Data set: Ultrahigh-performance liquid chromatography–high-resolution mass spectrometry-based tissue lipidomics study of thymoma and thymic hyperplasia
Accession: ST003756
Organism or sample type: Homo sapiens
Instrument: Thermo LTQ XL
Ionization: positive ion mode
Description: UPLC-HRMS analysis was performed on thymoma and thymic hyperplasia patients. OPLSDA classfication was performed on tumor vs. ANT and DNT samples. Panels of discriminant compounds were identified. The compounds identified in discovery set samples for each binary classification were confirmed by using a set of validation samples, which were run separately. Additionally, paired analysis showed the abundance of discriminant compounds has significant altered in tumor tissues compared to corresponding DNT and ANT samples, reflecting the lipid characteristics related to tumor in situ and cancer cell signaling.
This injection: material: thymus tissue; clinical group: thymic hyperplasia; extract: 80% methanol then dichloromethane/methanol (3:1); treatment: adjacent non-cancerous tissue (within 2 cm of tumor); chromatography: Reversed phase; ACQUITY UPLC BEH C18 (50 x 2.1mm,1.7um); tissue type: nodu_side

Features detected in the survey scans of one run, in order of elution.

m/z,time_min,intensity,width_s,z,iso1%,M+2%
812.651,15.23,1.4e4,12,1,81,-
786.635,15.23,1.3e4,9,1,65,-
660.664,15.23,1.0e4,8,1,41,-
853.726,15.23,9.0e3,15,-,-,-
935.709,15.23,8.6e3,16,1,57,-
836.652,15.23,8.5e3,9,-,-,-
936.763,15.23,8.5e3,20,-,-,-
920.736,15.23,7.7e3,22,-,-,-
812.670,15.23,7.5e3,16,-,-,-
684.614,15.24,9.1e4,10,1,39,7
887.752,15.24,2.4e4,40,-,-,-
198.307,15.24,1.4e4,27,-,-,-
608.633,15.24,8.6e3,7,1,64,-
891.704,15.24,7.9e3,23,-,-,-
712.644,15.26,3.3e4,8,1,37,-
679.707,15.28,3.4e4,7,1,44,-
829.703,15.28,1.1e4,4,-,-,-
1017.989,15.28,8.7e3,7,1,70,-
114.091,15.29,8.3e3,32,-,-,-
384.322,15.29,7.9e3,26,-,-,-
892.770,15.29,7.8e3,7,1,69,-
115.123,15.31,1.8e4,66,-,-,-
846.291,15.31,1.6e4,16,1,75,44
919.735,15.31,1.5e4,23,-,-,-
872.709,15.32,2.1e4,16,1,59,24
715.583,15.32,9.2e3,13,1,41,-
731.557,15.32,7.6e3,8,1,48,-
429.438,15.32,7.2e3,5,-,-,-
940.795,15.34,2.5e4,38,-,-,-
757.572,15.34,1.5e4,8,1,35,-
265.196,15.34,1.0e4,86,-,-,-
863.751,15.36,2.1e4,35,-,-,-
741.598,15.36,1.3e4,12,1,53,-
225.149,15.36,8.3e3,60,-,-,-
650.644,15.37,8.0e4,6,1,31,8
836.732,15.37,1.6e4,38,1,61,-
429.415,15.37,1.4e4,61,-,-,-
385.340,15.37,7.9e3,20,-,-,-
839.752,15.37,7.4e3,21,-,-,-
429.395,15.39,9.7e3,7,1,31,-
676.659,15.39,9.2e3,14,-,-,-
384.325,15.39,8.3e3,13,-,-,-
980.276,15.39,7.9e3,9,1,81,62
223.149,15.40,1.2e4,109,-,-,-
762.660,15.42,8.9e4,15,1,42,-
790.690,15.42,2.8e4,17,-,-,-
843.729,15.42,2.7e4,16,1,47,18
966.811,15.42,8.2e3,17,-,-,-
788.675,15.44,5.4e4,14,1,43,-
429.373,15.44,2.4e4,21,-,-,-
384.337,15.44,1.8e4,22,-,-,-
909.692,15.44,1.1e4,19,1,53,-
429.391,15.44,9.9e3,27,-,-,-
830.662,15.45,2.5e4,7,1,55,-
384.361,15.45,1.6e4,12,-,-,-
429.423,15.45,8.2e3,20,-,-,-
806.685,15.45,7.7e3,18,-,-,-
898.723,15.47,8.9e3,17,1,49,-
864.765,15.49,5.9e4,21,1,50,-
838.748,15.49,1.4e4,20,-,-,-
120.044,15.49,1.3e4,68,-,-,-
814.691,15.50,8.5e4,8,-,-,-
842.722,15.50,2.7e4,11,-,-,-
791.693,15.50,1.6e4,14,-,-,-
919.814,15.53,5.6e4,30,1,21,-
944.826,15.53,3.3e4,18,-,-,-
895.735,15.53,3.1e4,18,1,62,-
911.709,15.53,1.5e4,21,1,64,-
921.751,15.53,1.4e4,18,1,58,-
750.658,15.55,1.2e4,12,1,57,-
200.173,15.55,9.8e3,21,-,-,-
869.719,15.55,9.6e3,18,-,-,-
384.370,15.55,9.5e3,29,-,-,-
590.621,15.55,8.1e3,8,1,40,-
116.143,15.58,6.7e4,97,-,-,-
436.341,15.58,2.5e4,73,-,-,-
945.829,15.58,2.2e4,25,-,-,-
384.325,15.60,8.2e3,32,-,-,-
457.435,15.62,2.7e4,95,-,-,-
338.333,15.62,1.2e4,13,-,-,-
841.709,15.62,1.2e4,17,-,-,-
130.159,15.63,2.0e4,65,-,-,-
800.747,15.63,1.2e4,13,-,-,-
429.393,15.63,1.1e4,14,-,-,-
920.768,15.65,2.1e4,8,1,71,29
920.308,15.65,1.9e4,16,1,93,66
923.306,15.65,7.5e3,8,-,-,-
892.738,15.66,6.9e4,9,1,52,-
840.706,15.66,2.4e4,13,-,-,-
114.066,15.68,2.1e4,85,-,-,-
858.731,15.68,9.1e3,6,1,54,-
840.763,15.68,7.5e3,11,-,-,-
866.780,15.70,3.3e4,18,-,-,-
384.356,15.70,2.8e4,32,-,-,-
871.735,15.70,1.1e4,9,-,-,-
717.599,15.70,1.1e4,10,1,38,-
429.431,15.70,7.3e3,10,-,-,-
743.614,15.71,1.4e4,9,1,57,-
759.588,15.71,9.6e3,9,1,53,-
923.764,15.71,7.5e3,16,-,-,-
